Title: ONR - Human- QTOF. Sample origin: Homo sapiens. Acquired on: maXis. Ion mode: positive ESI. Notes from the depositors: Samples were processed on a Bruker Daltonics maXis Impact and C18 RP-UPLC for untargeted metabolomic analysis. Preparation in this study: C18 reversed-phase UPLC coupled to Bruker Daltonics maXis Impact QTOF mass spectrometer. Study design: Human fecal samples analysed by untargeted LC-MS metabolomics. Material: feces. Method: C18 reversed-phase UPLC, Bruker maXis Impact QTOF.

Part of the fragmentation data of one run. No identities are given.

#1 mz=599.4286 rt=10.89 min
       M/Z  intensity
   159.078          4
   201.087          4
   205.084          4
   217.119          5
   291.156          5
   303.156          4
   315.157         20
   317.175         17
   318.177          4
   319.189         34
   343.225          7
   345.202          8
   443.351        100
   444.354         32
   445.356          4
   485.360         17
   486.364          5
   501.392          4
   532.471          4
   597.459          8
   599.428         37

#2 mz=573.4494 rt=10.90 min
       M/Z  intensity
   261.147        100
   262.150         16
   411.363         20
   412.366          6
   573.449         50

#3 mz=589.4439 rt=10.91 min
       M/Z  intensity
   249.111          1
   275.125          4
   276.131          1
   277.141          2
   278.143          1
   279.158          1
   291.157          1
   291.192          1
   301.177          5
   302.182          6
   303.158          3
   303.192          3
   305.173         13
   306.176          3
   307.184          1
   331.193          1
   331.230          1
   333.203          1
   586.453          4
   587.430         11
   587.554          1
   589.444        100

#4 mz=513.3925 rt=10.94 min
       M/Z  intensity
   123.040          2
   142.939          4
   201.089         64
   202.091          6
   205.121          2
   215.103          4
   217.120         13
   224.234          3
   236.238         18
   237.240          4
   250.253          7
   252.272          3
   254.248          3
   259.166          6
   262.252         36
   264.269         25
   265.273          6
   280.264          5
   282.281          4
   513.391        100

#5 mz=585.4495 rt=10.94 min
       M/Z  intensity
   209.116          4
   249.111          6
   273.148          6
   275.127         67
   276.130         13
   277.139          6
   299.162         46
   300.166          9
   301.178        100
   302.182         16
   303.155          8
   303.190         15
   304.195          3
   305.174         17
   313.276          4
   329.210          9
   549.489          3
   558.016         12
   583.436         23
   585.449         67

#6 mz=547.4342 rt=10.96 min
       M/Z  intensity
   133.100          3
   209.117         12
   233.115          6
   235.131        100
   236.134         13
   261.147         10
   298.346          4
   545.415         24
   547.432         81

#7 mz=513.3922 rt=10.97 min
       M/Z  intensity
   111.079          2
   142.937          2
   153.092          3
   155.011          2
   177.128          2
   181.083          2
   201.089         54
   202.091          9
   205.117          3
   217.120          6
   218.124          2
   227.101          2
   236.236          6
   237.243          2
   242.247          2
   252.271          4
   256.263          2
   259.166          7
   262.254         21
   264.270         14
   265.274          3
   280.262          3
   282.278          3
   284.300          3
   494.493          7
   495.490          2
   511.267          2
   511.372          2
   513.393        100

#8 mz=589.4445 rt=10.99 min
       M/Z  intensity
   249.108          1
   275.127          3
   277.141          2
   303.191          1
   305.173          1
   587.428          3
   589.444        100

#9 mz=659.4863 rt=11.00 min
       M/Z  intensity
   331.152          4
   333.167         17
   334.168          3
   335.184         11
   345.205         74
   346.208         14
   347.187          5
   349.202          3
   361.200          3
   373.197          4
   375.215          9
   376.219          3
   377.228          5
   401.231          8
   403.247         15
   404.248          4
   417.331          5
   475.375          4
   589.446          6
   656.485          6
   657.500         76
   659.487        100

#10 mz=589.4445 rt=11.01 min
       M/Z  intensity
   249.111          1
   275.127          1
   277.142          1
   303.192          1
   305.174          1
   587.432          3
   589.444        100

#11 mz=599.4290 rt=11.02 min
       M/Z  intensity
   315.157        100
   316.162         20
   317.171         13
   319.189         10
   347.219          3
   443.347          3
   445.366          5
   599.429         61

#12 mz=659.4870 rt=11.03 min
       M/Z  intensity
   124.086          2
   243.138          2
   317.137          3
   317.171          2
   331.153          8
   332.155          2
   333.166         18
   334.171          5
   335.184         11
   336.186          2
   345.166          4
   345.204         49
   346.207          9
   347.185          6
   349.199          2
   361.199          2
   373.197          3
   373.237          2
   375.215          7
   376.218          2
   377.229          7
   385.229          2
   399.210          2
   401.230          7
   401.263          4
   403.243          7
   404.253          2
   417.336          5
   475.375          3
   589.440          3
   656.459          6
   656.491          6
   657.479         60
   659.484        100

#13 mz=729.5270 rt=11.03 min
       M/Z  intensity
   123.042          2
   135.077          1
   233.114          4
   235.130          2
   261.146         12
   262.149          2
   264.272          3
   303.157          2
   319.189          2
   401.235          1
   403.241          2
   415.209          7
   416.219          2
   417.226         37
   418.230          9
   419.207          2
   419.240          4
   443.244          2
   445.258          8
   446.262          3
   447.272          4
   449.288          2
   471.307          4
   473.286          1
   559.435          3
   573.452          9
   574.454          4
   575.456          2
   587.469          1
   615.461          2
   685.431          2
   726.518          4
   727.401          2
   727.511         37
   728.006          3
   729.529        100

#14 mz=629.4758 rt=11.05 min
       M/Z  intensity
   315.157         34
   316.160          7
   317.173        100
   318.176         20
   319.185          4
   343.188         11
   345.202          9
   347.184          6
   347.221         11
   370.246          3
   627.462         33
   629.474         66

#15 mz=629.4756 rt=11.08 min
       M/Z  intensity
   315.160         16
   317.173        100
   318.177         24
   319.183          4
   343.185          4
   345.203          4
   347.222          5
   627.458         19
   629.475         44

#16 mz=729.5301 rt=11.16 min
       M/Z  intensity
   401.231          5
   411.370          7
   415.209         14
   417.227         36
   418.231          4
   419.241         10
   726.493          8
   726.534          7
   727.510         53
   728.009         19
   729.529        100

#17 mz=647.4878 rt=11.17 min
       M/Z  intensity
   359.216          3
   360.223          4
   361.199          3
   361.232          5
   363.210          3
   644.465          8
   645.470        100
   647.484         27

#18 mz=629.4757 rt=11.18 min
       M/Z  intensity
   315.157          8
   317.173        100
   318.176         18
   627.459          9
   629.476         29

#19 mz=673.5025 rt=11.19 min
       M/Z  intensity
   243.136          4
   331.152          5
   333.168         23
   334.170          4
   335.183          6
   345.207          7
   346.207          2
   359.185          5
   359.221          5
   360.187          2
   361.200         25
   361.234         10
   362.204          7
   363.219          2
   377.230          2
   385.234          5
   386.238          5
   387.215          6
   387.248          4
   389.231         11
   390.232          3
   391.247          4
   401.231          5
   403.246          4
   415.280          2
   417.255          2
   583.481          2
   629.377          2
   630.376          1
   670.507         10
   671.396          1
   671.491         45
   673.502        100

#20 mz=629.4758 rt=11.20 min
       M/Z  intensity
   315.157         12
   317.173        100
   318.176         21
   627.460         10
   629.475         35

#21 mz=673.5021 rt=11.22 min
       M/Z  intensity
   243.134          1
   331.153          5
   332.154          1
   333.168         25
   334.171          5
   335.184          6
   345.204          8
   346.208          3
   359.183          3
   359.216          3
   361.199         15
   361.231          8
   362.200          4
   362.237          2
   363.217          3
   365.226          1
   375.218          1
   377.227          2
   385.237          7
   386.240          8
   387.220          4
   388.220          2
   389.232          9
   390.232          3
   391.240          3
   401.232          1
   403.249          3
   415.250          1
   527.410          2
   629.373          3
   630.378          2
   670.511         10
   671.491         37
   673.501        100

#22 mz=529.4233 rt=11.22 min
       M/Z  intensity
   123.042          4
   181.085          4
   201.089         29
   205.121          3
   215.104         12
   217.120         99
   218.123         10
   219.098          4
   219.137          4
   223.092          4
   243.136         13
   245.151         25
   246.155          5
   249.148          4
   250.253          3
   262.246          3
   508.508          4
   526.451          7
   527.407         57
   529.424        100

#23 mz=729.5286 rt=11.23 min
       M/Z  intensity
   124.089          1
   317.173          1
   391.219          1
   401.236          2
   402.234          1
   403.243          1
   415.210          7
   416.214          2
   417.226         20
   418.232          5
   419.237          5
   443.240          2
   443.276          2
   445.258          5
   446.261          1
   447.272          2
   469.288          2
   470.295          2
   471.309          1
   550.555          1
   685.428          1
   686.434          1
   726.530          5
   727.393          1
   727.514         29
   728.006          4
   729.529        100

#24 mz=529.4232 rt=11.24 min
       M/Z  intensity
   123.042          5
   133.101          2
   177.095          2
   181.084          3
   201.088          5
   205.120          2
   209.082          2
   215.103          4
   217.121         42
   218.125          4
   219.133          4
   242.248          2
   243.135         13
   245.152         18
   246.156          5
   249.148          2
   250.253          3
   259.168          2
   266.286          4
   270.280          2
   279.169          2
   284.295          4
   302.301          3
   323.146          2
   508.514          7
   509.508          3
   526.449          5
   527.285          3
   527.406         19
   527.461          4
   529.423        100

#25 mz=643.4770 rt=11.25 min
       M/Z  intensity
   233.114         41
   234.120          6
   307.155          8
   315.157         25
   316.162          6
   317.172         42
   318.177          9
   319.189          9
   329.170          8
   331.148          8
   331.187         41
   332.190          7
   333.169          6
   333.202          7
   335.184         16
   345.204          8
   347.218          8
   357.205         22
   357.245          5
   359.183         11
   359.220         50
   360.220         11
   361.195         15
   361.235         83
   362.238         18
   363.217         10
   385.237         26
   387.253         17
   388.254          6
   389.271          5
   485.398          7
   573.451         27
   574.458          8
   640.457          6
   640.491          5
   641.475        100

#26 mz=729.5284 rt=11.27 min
       M/Z  intensity
   163.072          1
   233.124          1
   317.175          1
   401.230          3
   402.235          1
   403.243          2
   404.252          1
   415.208          8
   416.213          1
   417.180          1
   417.227         21
   418.229          6
   419.239          4
   420.244          1
   443.240          1
   443.273          1
   445.254          3
   446.268          1
   447.271          1
   469.286          2
   470.295          1
   471.376          1
   472.381          1
   473.286          1
   550.555          1
   685.435          2
   686.438          1
   725.529          1
   726.531          5
   727.515         26
   728.005          2
   729.529        100

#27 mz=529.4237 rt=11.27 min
       M/Z  intensity
    95.087          1
   109.065          1
   123.041          1
   133.103          1
   181.086          1
   195.100          1
   197.080          1
   203.102          1
   209.079          1
   217.119          3
   219.135          2
   235.135          1
   240.273          1
   242.252          1
   243.135          3
   245.151          5
   246.155          1
   252.268          2
   256.269          2
   259.167          2
   266.291          1
   267.118          1
   270.279          3
   271.289          1
   284.297          2
   288.295          1
   329.151          1
   427.297          1
   508.507          5
   509.509          1
   526.450          3
   527.292          2
   527.405          4
   529.423        100

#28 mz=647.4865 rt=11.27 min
       M/Z  intensity
   249.147          2
   305.171          1
   307.150          1
   317.173          2
   318.177          2
   331.190          1
   333.206          1
   335.184          3
   347.183          1
   359.218          1
   360.227          2
   361.235         10
   362.238          2
   363.216          4
   644.460         17
   645.474         37
   647.486        100

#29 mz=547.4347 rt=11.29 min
       M/Z  intensity
   263.162        100
   264.166         14
   547.434         29

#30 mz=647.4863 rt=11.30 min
       M/Z  intensity
   249.146          3
   305.170          1
   307.150          3
   307.186          1
   317.174          5
   318.176          2
   319.186          2
   333.166          2
   333.206          3
   335.183          3
   347.183          2
   347.222          2
   361.237         13
   362.240          3
   363.215          6
   608.419          4
   644.464         11
   645.474         34
   647.486        100
